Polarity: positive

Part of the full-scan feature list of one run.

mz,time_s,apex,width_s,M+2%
819.336,363,7.7e1,4,-
891.267,363,5.4e1,4,-
639.277,363,4.4e1,3,-
339.083,363,2.0e1,4,-
727.132,364,8.1e1,3,-
301.245,364,4.9e1,4,-
828.064,364,2.3e1,3,-
111.989,364,2.1e1,10,-
797.113,364,1.6e1,4,-
171.994,364,1.5e1,5,-
728.155,364,3.1e1,5,-
660.149,364,2.7e1,3,-
719.156,364,2.4e1,5,-
659.158,365,6.2e1,3,-
141.962,366,4.2e1,36,-
331.069,366,3.7e1,4,-
631.095,367,2.2e1,4,-
431.111,368,1.7e1,4,-
211.130,369,4.5e1,6,-
325.094,369,4.4e1,3,-
158.002,369,3.3e1,4,-
154.990,370,1.8e1,8,-
442.246,373,4.1e1,4,-
186.957,373,3.7e1,7,-
823.257,373,2.9e1,4,-
643.123,374,3.8e1,3,-
824.274,374,2.2e1,2,-
130.009,374,1.9e1,9,-
158.004,375,4.3e1,8,-
111.023,376,5.9e1,37,-
102.018,376,1.9e1,11,-
111.990,376,2.2e1,5,-
130.017,376,1.6e1,3,-
690.160,377,7.9e1,4,-
331.070,378,4.4e1,4,-
197.152,379,7.2e1,3,-
215.160,379,4.8e1,3,-
413.122,379,2.0e1,4,-
1091.411,380,3.7e1,3,-
284.237,380,2.4e1,3,-
437.264,380,5.1e1,4,-
275.227,380,3.4e1,3,-
283.237,381,7.1e1,4,-
464.277,381,3.2e1,3,-
365.049,381,2.8e1,3,-
457.094,382,3.4e1,4,-
577.215,382,1.9e1,5,-
158.006,382,3.1e1,11,-
130.015,383,1.7e1,4,-
547.250,385,2.4e1,3,-
130.010,385,1.5e1,3,-
112.965,386,1.6e1,9,-
128.956,389,5.1e1,25,-
166.085,389,4.8e1,3,-
130.008,390,2.2e1,4,-
847.180,390,1.8e1,4,-
893.421,391,1.8e1,4,-
893.731,391,2.4e1,5,-
115.973,391,1.6e1,9,-
791.218,392,3.3e1,5,-
111.991,392,1.9e1,9,-
111.023,393,5.8e1,20,-
186.956,393,4.2e1,14,-
112.959,393,1.5e1,4,-
699.131,394,4.7e1,5,-
563.233,394,5.1e1,5,-
594.154,394,2.9e1,4,-
158.001,394,2.9e1,6,-
110.022,394,2.5e1,32,-
595.173,394,1.5e1,2,-
711.310,397,2.9e1,4,-
271.205,397,2.3e1,5,-
800.227,397,6.4e1,5,-
801.230,397,5.9e1,5,-
315.223,397,5.8e1,6,-
729.315,397,5.5e1,3,-
257.219,397,2.1e1,8,-
730.304,397,1.8e1,4,-
803.220,397,1.7e1,4,-
801.241,398,5.2e1,4,-
567.288,398,4.3e1,5,-
769.300,398,3.4e1,4,-
110.025,399,1.8e1,6,-
169.979,400,1.5e1,5,-
130.011,401,2.1e1,23,-
186.956,403,4.2e1,9,-
130.970,404,6.9e1,83,-
158.003,405,4.1e1,26,-
113.969,406,6.7e1,203,-
169.981,406,2.0e1,11,-
111.989,410,2.0e1,6,-
171.994,415,1.5e1,4,-
111.989,417,1.8e1,5,-
371.190,418,2.5e1,4,-
115.969,418,2.2e1,9,-
141.961,419,4.3e1,29,-
110.024,419,2.1e1,17,-
497.114,422,6.1e1,5,-
102.019,422,2.2e1,11,-
112.021,422,2.8e1,68,-
